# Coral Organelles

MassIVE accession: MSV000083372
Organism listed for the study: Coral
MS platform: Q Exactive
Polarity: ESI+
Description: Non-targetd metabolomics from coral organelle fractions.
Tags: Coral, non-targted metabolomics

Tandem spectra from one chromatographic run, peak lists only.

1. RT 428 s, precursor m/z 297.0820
207.031 (58), 225.044 (280), 226.043 (110), 227.023 (78), 228.996 (35), 247.016 (33), 248.988 (77), 249.992 (28), 265.019 (138), 266.020 (34), 266.999 (563), 267.999 (136), 268.996 (86), 281.050 (190), 282.051 (48), 283.030 (999), 284.031 (246), 285.025 (157)

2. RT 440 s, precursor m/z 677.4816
113.096 (38), 184.071 (57), 192.000 (37), 220.147 (31), 225.127 (32), 226.186 (29), 237.223 (29), 254.016 (38), 260.067 (29), 301.058 (33), 371.272 (29), 405.033 (33), 419.042 (37), 521.414 (42), 596.877 (30), 677.481 (999)

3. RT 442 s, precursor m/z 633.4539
131.085 (24), 133.081 (19), 136.048 (22), 157.090 (18), 184.074 (35), 223.071 (39), 225.054 (58), 244.933 (20), 249.120 (25), 265.136 (22), 281.056 (22), 284.052 (18), 286.024 (23), 295.151 (21), 297.086 (19), 299.066 (42), 300.066 (40), 302.065 (19), 305.236 (18), 319.188 (23), 341.194 (24), 347.132 (19), 355.057 (39), 357.069 (37), 381.321 (20), 452.514 (19), 573.407 (24), 633.453 (999)

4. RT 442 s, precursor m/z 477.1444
167.054 (119), 211.026 (102), 223.030 (49), 223.064 (270), 224.067 (63), 225.044 (999), 226.041 (99), 227.023 (220), 237.080 (169), 238.078 (58), 239.055 (132), 245.036 (43), 251.047 (96), 281.051 (159), 282.061 (44), 283.032 (185), 284.035 (90), 285.010 (103), 285.041 (62), 295.006 (42), 295.066 (69), 296.069 (44), 299.031 (81), 299.060 (800), 300.052 (118), 313.076 (431), 314.074 (121), 363.167 (55)

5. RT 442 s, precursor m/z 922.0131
125.061 (53), 166.047 (48), 184.077 (122), 228.067 (50), 319.000 (41), 340.136 (40), 369.229 (48), 411.098 (46), 459.260 (41), 497.239 (45), 561.082 (38), 567.287 (58), 588.984 (46), 644.025 (42), 657.104 (53), 791.008 (48), 807.493 (40), 922.009 (999)

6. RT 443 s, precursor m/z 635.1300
163.076 (55), 208.131 (68), 223.063 (159), 227.041 (77), 239.943 (46), 251.079 (51), 266.042 (60), 279.205 (48), 283.037 (46), 286.006 (70), 300.051 (77), 301.033 (50), 301.064 (79), 310.310 (253), 356.069 (58), 357.074 (58), 357.971 (50), 358.081 (87), 360.024 (52), 519.252 (47), 586.921 (46), 633.456 (365), 635.130 (999)

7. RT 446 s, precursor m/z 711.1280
223.064 (39), 224.062 (13), 225.033 (10), 225.059 (11), 285.007 (20), 286.011 (9), 299.056 (7), 300.066 (9), 301.066 (14), 344.959 (7), 345.021 (8), 345.983 (18), 346.976 (11), 356.066 (7), 357.068 (15), 358.045 (8), 359.033 (34), 360.031 (37), 361.028 (47), 362.018 (8), 415.008 (9), 417.028 (18), 431.088 (7), 693.119 (26), 694.120 (15), 695.113 (10), 696.119 (11), 711.128 (999)

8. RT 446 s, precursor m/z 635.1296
121.066 (12), 167.056 (27), 223.063 (31), 225.043 (22), 227.026 (12), 228.036 (12), 282.046 (12), 283.055 (12), 285.011 (27), 286.004 (17), 287.015 (13), 299.056 (37), 300.063 (52), 300.975 (13), 301.019 (20), 301.063 (58), 355.072 (17), 356.067 (75), 357.069 (71), 358.081 (15), 362.037 (14), 430.091 (12), 464.381 (13), 617.119 (27), 618.124 (19), 633.144 (53), 633.464 (12), 635.131 (999)

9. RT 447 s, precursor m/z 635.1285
132.105 (25), 152.049 (26), 219.182 (30), 223.082 (38), 224.058 (35), 225.062 (48), 226.040 (29), 301.069 (51), 302.055 (32), 304.972 (36), 356.066 (60), 357.017 (29), 357.070 (36), 359.064 (30), 617.122 (58), 619.136 (66), 633.447 (27), 635.129 (999)

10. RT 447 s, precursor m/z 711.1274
184.068 (25), 197.079 (25), 223.065 (25), 224.060 (30), 237.158 (25), 249.270 (31), 283.127 (28), 299.062 (26), 328.959 (27), 354.271 (26), 360.027 (31), 372.101 (25), 372.887 (26), 416.033 (31), 417.036 (25), 456.056 (35), 518.367 (27), 524.485 (29), 549.370 (30), 709.456 (26), 711.129 (999)

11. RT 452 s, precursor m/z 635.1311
107.079 (39), 138.067 (36), 171.119 (43), 179.081 (48), 181.018 (44), 209.151 (36), 239.042 (57), 239.153 (37), 255.209 (40), 260.997 (65), 295.121 (55), 305.103 (36), 337.027 (87), 338.868 (52), 357.070 (84), 361.023 (58), 362.036 (48), 393.082 (85), 394.094 (51), 402.060 (43), 411.260 (36), 413.057 (36), 449.141 (46), 525.182 (145), 581.244 (281), 582.244 (40), 635.129 (999)

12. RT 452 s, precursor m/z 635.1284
147.115 (254), 149.023 (60), 189.162 (100), 229.107 (77), 239.048 (91), 260.994 (88), 264.055 (63), 302.063 (75), 329.243 (74), 337.026 (592), 355.067 (108), 357.078 (61), 373.099 (66), 377.876 (67), 382.777 (69), 393.085 (970), 393.131 (62), 393.930 (72), 394.084 (96), 441.319 (69), 469.105 (156), 525.132 (69), 525.178 (498), 526.184 (156), 581.164 (82), 581.242 (999), 582.245 (166), 635.132 (872)

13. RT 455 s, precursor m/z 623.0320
125.991 (47), 204.974 (55), 269.936 (49), 287.951 (38), 289.944 (83), 290.928 (37), 291.941 (43), 309.950 (37), 331.955 (162), 333.948 (53), 351.958 (97), 352.945 (48), 353.953 (56), 373.961 (48), 393.969 (261), 395.967 (46), 413.976 (201), 415.972 (168), 455.987 (201), 457.982 (62), 475.994 (205), 477.989 (383), 478.991 (57), 540.006 (999), 541.008 (114), 558.016 (337), 559.017 (40), 623.031 (798)

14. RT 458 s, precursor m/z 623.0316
269.936 (41), 274.934 (34), 287.947 (46), 289.941 (65), 290.927 (34), 291.937 (52), 329.958 (47), 331.954 (106), 333.945 (41), 351.958 (101), 352.947 (35), 353.955 (43), 373.964 (37), 393.971 (263), 395.967 (54), 413.976 (173), 415.971 (119), 416.968 (32), 455.988 (246), 457.982 (63), 475.994 (255), 477.989 (373), 478.991 (42), 540.006 (999), 541.007 (114), 558.017 (328), 559.021 (33), 623.031 (823)

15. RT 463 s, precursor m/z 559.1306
223.063 (39), 224.065 (22), 225.044 (46), 226.044 (25), 227.041 (41), 228.039 (6), 268.001 (6), 268.995 (8), 281.048 (6), 283.047 (7), 285.010 (23), 286.009 (19), 287.007 (43), 288.005 (12), 299.062 (38), 300.061 (28), 301.060 (50), 302.062 (15), 303.023 (6), 303.057 (8), 355.068 (19), 356.069 (21), 357.067 (58), 358.068 (24), 359.066 (9), 361.023 (6), 374.099 (6), 559.130 (999)

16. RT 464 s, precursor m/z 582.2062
121.102 (73), 147.070 (98), 167.054 (250), 168.052 (76), 177.135 (63), 223.063 (413), 224.063 (166), 225.045 (291), 226.044 (106), 240.093 (94), 266.990 (85), 281.051 (123), 285.005 (172), 297.076 (75), 299.060 (999), 300.059 (345), 301.058 (204), 303.058 (71), 344.976 (63), 346.974 (114), 355.070 (538), 356.068 (115), 357.067 (111), 359.020 (85), 361.027 (64), 371.101 (131), 373.076 (112), 416.036 (74)

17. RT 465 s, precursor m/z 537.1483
149.044 (34), 167.054 (83), 168.056 (29), 207.032 (59), 223.063 (571), 224.064 (104), 225.043 (746), 226.042 (126), 227.021 (53), 266.999 (170), 267.997 (48), 268.980 (56), 281.052 (107), 283.031 (56), 285.009 (999), 286.009 (251), 287.006 (120), 299.061 (742), 300.062 (201), 301.060 (107), 303.020 (155), 304.017 (44), 355.069 (855), 356.069 (280), 357.067 (142), 359.028 (71), 371.099 (79), 373.083 (54)

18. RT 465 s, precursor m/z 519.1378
149.045 (208), 150.044 (42), 167.055 (548), 168.059 (49), 169.053 (43), 221.083 (37), 225.044 (107), 226.041 (55), 239.095 (142), 266.998 (37), 281.050 (174), 282.047 (59), 283.029 (71), 284.032 (48), 285.047 (36), 299.060 (999), 300.062 (319), 301.057 (202), 326.959 (37), 343.002 (43), 344.975 (284), 345.975 (76), 346.977 (56), 359.026 (78), 360.026 (41), 415.040 (38), 417.032 (45), 516.393 (44)

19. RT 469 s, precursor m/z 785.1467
158.964 (64), 168.059 (51), 184.066 (120), 195.189 (64), 207.104 (60), 230.982 (50), 233.075 (61), 268.000 (60), 284.805 (72), 291.116 (54), 299.098 (63), 311.291 (59), 313.276 (50), 347.802 (48), 358.058 (55), 378.817 (61), 415.046 (59), 416.043 (48), 417.041 (50), 430.090 (51), 435.916 (48), 492.055 (61), 513.752 (53), 560.119 (99), 560.176 (56), 562.119 (55), 785.145 (999)

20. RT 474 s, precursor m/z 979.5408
105.070 (15), 133.100 (13), 160.120 (12), 164.070 (13), 175.146 (12), 201.159 (15), 285.218 (22), 332.235 (12), 347.089 (16), 359.256 (14), 365.111 (16), 381.301 (32), 405.135 (45), 418.719 (12), 515.284 (13), 516.302 (12), 543.288 (19), 559.139 (12), 586.191 (12), 677.312 (142), 678.311 (44), 705.342 (58), 706.304 (15), 706.363 (25), 707.337 (14), 817.495 (22), 818.486 (21), 979.540 (999)

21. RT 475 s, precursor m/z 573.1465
104.107 (30), 150.095 (20), 155.083 (19), 210.084 (22), 223.057 (32), 224.063 (27), 225.041 (31), 225.061 (43), 227.044 (32), 237.074 (36), 238.075 (40), 239.060 (20), 240.062 (31), 270.968 (22), 283.951 (19), 284.015 (24), 284.984 (23), 285.009 (22), 285.238 (19), 300.059 (30), 301.062 (21), 313.061 (19), 355.072 (22), 357.068 (43), 370.080 (19), 371.079 (34), 372.076 (19), 573.144 (999)

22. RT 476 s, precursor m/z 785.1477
167.049 (11), 167.067 (9), 184.072 (14), 223.067 (36), 224.060 (18), 225.061 (14), 285.001 (10), 286.008 (14), 299.065 (10), 301.057 (13), 341.016 (17), 346.980 (15), 355.064 (9), 356.069 (24), 357.054 (22), 358.039 (11), 359.030 (38), 361.025 (25), 362.026 (20), 415.033 (23), 416.040 (19), 417.035 (10), 423.299 (10), 476.003 (11), 767.147 (23), 768.139 (10), 769.132 (11), 785.147 (999)

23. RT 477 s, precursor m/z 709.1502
171.136 (13), 223.069 (25), 224.070 (13), 225.054 (43), 226.044 (12), 227.046 (11), 287.009 (23), 299.060 (55), 300.067 (14), 301.059 (28), 302.060 (14), 344.998 (12), 355.064 (25), 356.074 (47), 357.073 (50), 359.028 (16), 359.076 (20), 361.027 (34), 429.088 (16), 430.096 (16), 431.100 (17), 447.091 (11), 692.130 (13), 693.157 (12), 705.522 (27), 706.504 (30), 707.529 (14), 709.148 (999)

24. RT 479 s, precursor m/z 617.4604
129.070 (38), 201.055 (38), 202.964 (44), 244.089 (35), 250.913 (33), 289.939 (73), 291.937 (60), 324.193 (34), 331.953 (115), 349.958 (39), 351.933 (36), 351.971 (35), 352.967 (52), 373.958 (70), 385.236 (70), 393.971 (138), 413.971 (86), 416.950 (44), 434.971 (38), 455.982 (98), 458.000 (40), 475.995 (111), 477.991 (173), 478.967 (34), 540.004 (347), 558.020 (115), 559.130 (77), 617.457 (999)

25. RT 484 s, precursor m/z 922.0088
123.043 (67), 184.888 (78), 185.085 (57), 265.081 (53), 301.790 (73), 311.164 (55), 311.281 (52), 329.286 (57), 430.252 (54), 582.112 (53), 922.013 (999)

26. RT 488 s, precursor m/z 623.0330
125.993 (45), 204.974 (65), 289.945 (70), 290.924 (46), 291.936 (43), 311.950 (44), 329.958 (74), 331.953 (119), 333.946 (53), 351.958 (97), 353.956 (74), 373.961 (51), 391.974 (50), 393.970 (261), 395.969 (53), 413.975 (149), 415.972 (131), 455.987 (236), 457.983 (63), 475.993 (228), 477.990 (449), 478.987 (44), 540.006 (999), 541.011 (116), 558.016 (389), 620.101 (45), 621.099 (56), 623.033 (794)

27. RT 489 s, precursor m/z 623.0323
204.976 (39), 269.936 (43), 287.945 (45), 289.944 (54), 290.925 (51), 292.927 (39), 311.945 (55), 331.952 (152), 351.960 (94), 353.954 (47), 373.964 (40), 393.971 (201), 395.967 (44), 413.973 (151), 415.972 (163), 455.985 (193), 457.980 (70), 475.994 (214), 477.989 (353), 478.982 (53), 494.005 (36), 540.006 (999), 541.010 (104), 558.017 (313), 559.019 (61), 620.099 (84), 621.094 (107), 623.031 (866)

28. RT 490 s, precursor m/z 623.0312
245.936 (46), 287.944 (57), 289.941 (87), 290.928 (55), 329.960 (62), 331.954 (139), 333.949 (44), 349.963 (41), 351.958 (104), 352.945 (45), 373.963 (43), 393.970 (286), 395.965 (42), 413.976 (145), 415.973 (186), 416.955 (43), 455.986 (198), 457.984 (89), 475.992 (249), 477.989 (397), 478.982 (57), 540.005 (999), 541.009 (125), 558.017 (313), 559.016 (49), 620.102 (63), 621.099 (106), 623.031 (911)

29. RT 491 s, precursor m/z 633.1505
167.053 (8), 223.064 (41), 224.064 (20), 225.054 (34), 226.044 (19), 227.039 (16), 285.008 (30), 286.006 (20), 287.004 (42), 288.008 (13), 299.062 (32), 300.059 (26), 301.058 (44), 302.060 (14), 303.024 (7), 343.011 (6), 355.068 (45), 356.069 (47), 357.066 (89), 358.066 (41), 359.027 (18), 359.065 (15), 360.037 (8), 361.024 (20), 362.025 (11), 373.092 (12), 375.080 (11), 633.148 (999)

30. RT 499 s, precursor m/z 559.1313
98.105 (73), 107.080 (62), 121.095 (57), 168.062 (57), 173.127 (55), 196.100 (65), 217.104 (62), 223.065 (64), 225.043 (56), 227.041 (72), 266.994 (69), 287.002 (71), 302.021 (56), 357.064 (54), 361.022 (60), 373.107 (58), 423.244 (58), 468.212 (68), 535.267 (66), 559.130 (999)

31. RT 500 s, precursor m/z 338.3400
134.090 (20), 172.171 (34), 256.263 (999), 257.260 (128), 257.316 (21), 295.179 (26), 338.339 (143)

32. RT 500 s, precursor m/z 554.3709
109.099 (97), 150.137 (58), 167.054 (63), 193.032 (56), 198.142 (68), 203.184 (61), 223.064 (786), 224.069 (196), 225.041 (167), 225.064 (71), 244.051 (61), 268.991 (59), 283.028 (73), 285.014 (195), 287.012 (59), 297.086 (140), 299.060 (328), 300.063 (182), 352.799 (59), 355.066 (999), 356.066 (327), 357.068 (116), 359.031 (96), 371.097 (202), 373.078 (132), 469.291 (60), 551.410 (68), 551.627 (93)

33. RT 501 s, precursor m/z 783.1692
97.101 (34), 110.063 (33), 149.044 (34), 184.071 (186), 185.077 (51), 185.870 (32), 223.062 (108), 225.038 (86), 226.036 (71), 227.043 (40), 228.162 (35), 282.144 (30), 283.035 (30), 285.008 (46), 299.067 (79), 300.060 (77), 301.052 (93), 355.070 (97), 356.071 (38), 357.074 (87), 358.067 (30), 359.038 (41), 360.026 (68), 421.345 (38), 429.084 (45), 431.083 (55), 528.292 (33), 783.169 (999)

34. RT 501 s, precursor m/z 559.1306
157.139 (44), 180.181 (43), 183.026 (57), 223.065 (80), 224.063 (69), 225.045 (149), 266.998 (107), 282.051 (62), 283.026 (45), 283.261 (52), 285.004 (63), 286.008 (66), 299.064 (141), 300.054 (109), 301.061 (90), 303.065 (44), 557.424 (139), 559.133 (999)

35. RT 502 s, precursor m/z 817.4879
101.024 (14), 127.039 (23), 167.054 (70), 184.072 (36), 185.048 (13), 203.055 (14), 223.064 (27), 239.094 (24), 243.084 (58), 244.085 (21), 285.009 (38), 299.063 (36), 331.230 (18), 355.068 (72), 356.063 (12), 400.986 (14), 415.040 (24), 418.998 (47), 475.007 (27), 475.996 (17), 493.276 (15), 515.260 (378), 516.264 (111), 521.319 (18), 543.293 (258), 544.291 (101), 545.297 (27), 817.488 (999)

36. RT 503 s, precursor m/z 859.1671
162.904 (25), 167.052 (41), 213.107 (28), 223.062 (75), 245.118 (29), 284.818 (51), 285.010 (28), 287.107 (25), 301.064 (32), 341.020 (31), 342.027 (27), 355.066 (59), 356.070 (36), 357.060 (43), 358.982 (26), 359.030 (45), 360.046 (30), 361.031 (41), 371.104 (35), 415.045 (47), 418.035 (30), 430.717 (33), 431.080 (29), 434.040 (28), 633.155 (52), 635.149 (28), 857.368 (25), 859.169 (999)

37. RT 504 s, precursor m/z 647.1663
223.063 (103), 224.064 (19), 225.045 (49), 227.051 (29), 237.081 (24), 238.081 (33), 239.081 (29), 282.052 (22), 285.009 (44), 286.010 (31), 287.007 (44), 299.054 (42), 300.059 (35), 301.062 (62), 304.021 (22), 313.074 (22), 315.075 (29), 355.066 (50), 356.077 (54), 357.019 (26), 357.068 (53), 359.024 (34), 361.019 (42), 370.089 (29), 371.086 (54), 372.087 (36), 387.099 (25), 647.167 (999)

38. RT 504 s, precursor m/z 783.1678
184.074 (82), 223.058 (16), 227.034 (18), 242.842 (21), 281.175 (25), 285.008 (22), 286.008 (21), 299.060 (62), 300.066 (24), 301.138 (77), 342.016 (21), 355.069 (91), 356.077 (84), 357.033 (18), 357.064 (50), 359.033 (49), 360.021 (23), 361.028 (28), 393.232 (21), 393.295 (653), 394.301 (146), 395.295 (23), 413.265 (329), 414.264 (99), 415.271 (16), 431.087 (32), 647.170 (25), 783.164 (999)

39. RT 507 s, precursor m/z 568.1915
167.056 (125), 223.064 (408), 225.045 (314), 226.043 (54), 237.080 (999), 238.082 (137), 239.074 (53), 239.095 (56), 266.998 (52), 281.054 (124), 285.010 (291), 286.013 (74), 287.006 (55), 297.087 (36), 299.061 (742), 300.063 (287), 301.061 (149), 303.024 (40), 310.315 (61), 344.978 (109), 355.071 (405), 356.072 (176), 357.068 (79), 359.034 (78), 371.106 (47), 373.083 (51), 415.033 (66), 417.036 (38)

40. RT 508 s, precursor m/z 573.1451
149.043 (41), 168.057 (42), 179.064 (46), 217.157 (50), 223.060 (87), 225.064 (97), 237.076 (140), 238.074 (47), 239.087 (76), 263.125 (38), 268.992 (55), 281.048 (55), 283.039 (44), 284.048 (41), 287.008 (62), 297.076 (41), 299.059 (52), 300.088 (57), 301.059 (97), 302.055 (70), 305.010 (39), 355.070 (44), 357.070 (55), 373.080 (65), 429.279 (49), 513.454 (40), 566.025 (42), 573.146 (999)

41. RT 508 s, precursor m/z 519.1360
147.068 (38), 149.043 (175), 167.057 (420), 168.052 (49), 169.052 (26), 191.072 (26), 207.033 (33), 221.078 (30), 223.060 (130), 225.042 (300), 226.039 (69), 227.023 (41), 239.094 (136), 266.984 (27), 281.052 (202), 282.055 (55), 285.022 (42), 299.062 (999), 300.030 (38), 300.064 (251), 301.059 (80), 342.989 (31), 344.976 (210), 345.980 (122), 359.025 (68), 360.033 (49), 415.034 (72), 419.029 (27)

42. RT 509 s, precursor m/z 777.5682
111.116 (25), 117.075 (28), 133.087 (47), 142.993 (22), 172.041 (25), 177.091 (23), 184.051 (40), 184.073 (74), 195.113 (25), 197.079 (22), 207.032 (23), 218.086 (22), 225.052 (31), 229.921 (27), 281.047 (28), 297.078 (51), 347.113 (25), 355.066 (57), 360.318 (32), 387.246 (38), 547.330 (22), 635.163 (34), 636.130 (32), 677.500 (24), 740.042 (30), 774.535 (34), 775.567 (47), 777.570 (999)

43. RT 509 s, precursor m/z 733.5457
121.101 (13), 149.104 (7), 151.157 (8), 152.074 (7), 157.122 (7), 171.078 (9), 178.887 (7), 181.060 (7), 190.132 (8), 190.975 (8), 195.107 (10), 204.071 (8), 223.083 (8), 257.053 (9), 285.807 (15), 307.180 (8), 309.296 (7), 315.203 (7), 393.211 (7), 427.051 (7), 461.244 (8), 487.386 (8), 550.437 (7), 569.259 (7), 576.507 (8), 731.540 (7), 733.542 (999)

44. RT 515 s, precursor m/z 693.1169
167.059 (9), 168.059 (11), 190.895 (18), 223.063 (18), 227.045 (14), 240.092 (9), 286.997 (11), 299.062 (21), 300.069 (14), 301.054 (15), 303.051 (9), 346.966 (17), 355.063 (10), 357.066 (13), 359.055 (10), 360.040 (12), 361.023 (14), 374.102 (9), 415.050 (11), 416.042 (9), 417.040 (30), 418.031 (11), 420.993 (19), 461.957 (9), 689.520 (11), 690.517 (26), 691.512 (9), 693.116 (999)

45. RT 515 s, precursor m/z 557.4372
107.048 (23), 163.917 (19), 165.160 (19), 167.059 (22), 184.892 (38), 190.049 (21), 209.047 (17), 223.067 (66), 224.062 (34), 225.044 (58), 227.039 (24), 241.164 (20), 266.993 (21), 269.226 (21), 282.275 (19), 284.811 (27), 299.056 (63), 300.059 (27), 301.057 (27), 305.127 (22), 335.253 (28), 355.074 (50), 357.066 (24), 359.024 (21), 447.215 (23), 527.420 (23), 555.436 (33), 557.438 (999)

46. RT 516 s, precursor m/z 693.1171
167.056 (13), 223.066 (7), 225.061 (9), 299.059 (9), 300.057 (7), 301.058 (7), 355.070 (7), 357.064 (9), 402.983 (9), 417.030 (5), 418.035 (8), 418.997 (10), 419.994 (11), 420.990 (8), 421.987 (6), 491.057 (10), 549.477 (7), 550.481 (6), 635.151 (5), 693.118 (999)

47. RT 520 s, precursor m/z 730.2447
149.043 (210), 167.055 (655), 168.054 (165), 223.063 (567), 225.041 (563), 226.045 (134), 239.095 (536), 285.011 (548), 285.046 (143), 286.014 (172), 299.059 (653), 300.065 (156), 341.021 (170), 355.069 (999), 356.067 (360), 357.064 (490), 359.030 (985), 360.025 (381), 361.025 (409), 371.104 (307), 418.996 (198), 429.082 (411), 430.089 (271), 431.086 (138), 467.097 (271), 534.974 (189), 536.955 (158), 550.515 (154)

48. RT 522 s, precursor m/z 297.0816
207.025 (29), 223.030 (26), 225.045 (243), 226.046 (36), 227.024 (38), 228.997 (35), 247.012 (32), 248.989 (33), 265.017 (194), 266.017 (36), 267.000 (431), 267.998 (146), 268.997 (90), 281.049 (244), 282.056 (57), 283.029 (999), 284.029 (272), 285.027 (84), 286.029 (20)

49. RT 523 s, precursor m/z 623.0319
287.945 (48), 289.943 (59), 290.928 (32), 311.949 (32), 329.957 (43), 331.953 (92), 333.948 (38), 351.957 (57), 352.941 (32), 353.954 (40), 373.960 (38), 393.970 (233), 413.977 (148), 415.970 (160), 455.988 (173), 457.984 (54), 475.992 (250), 477.989 (314), 478.989 (47), 540.007 (999), 541.005 (92), 558.016 (331), 559.018 (42), 602.023 (32), 623.031 (867)

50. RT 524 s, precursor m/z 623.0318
269.937 (42), 274.935 (36), 287.951 (54), 289.945 (71), 290.928 (42), 291.938 (39), 329.961 (41), 331.956 (120), 333.949 (42), 349.962 (38), 351.961 (84), 353.954 (41), 373.967 (50), 393.971 (239), 395.963 (38), 411.978 (38), 413.976 (115), 415.974 (149), 455.987 (183), 457.984 (67), 475.993 (229), 477.989 (362), 478.988 (49), 540.008 (999), 541.008 (116), 558.019 (365), 559.022 (50), 623.032 (847)

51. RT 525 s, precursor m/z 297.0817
109.102 (41), 151.156 (48), 158.964 (47), 179.069 (92), 192.121 (48), 214.990 (46), 225.043 (247), 226.042 (118), 243.048 (41), 247.015 (110), 254.277 (47), 255.285 (74), 265.024 (139), 266.019 (110), 266.999 (408), 267.996 (129), 281.047 (133), 283.030 (999), 284.036 (169), 285.014 (99)
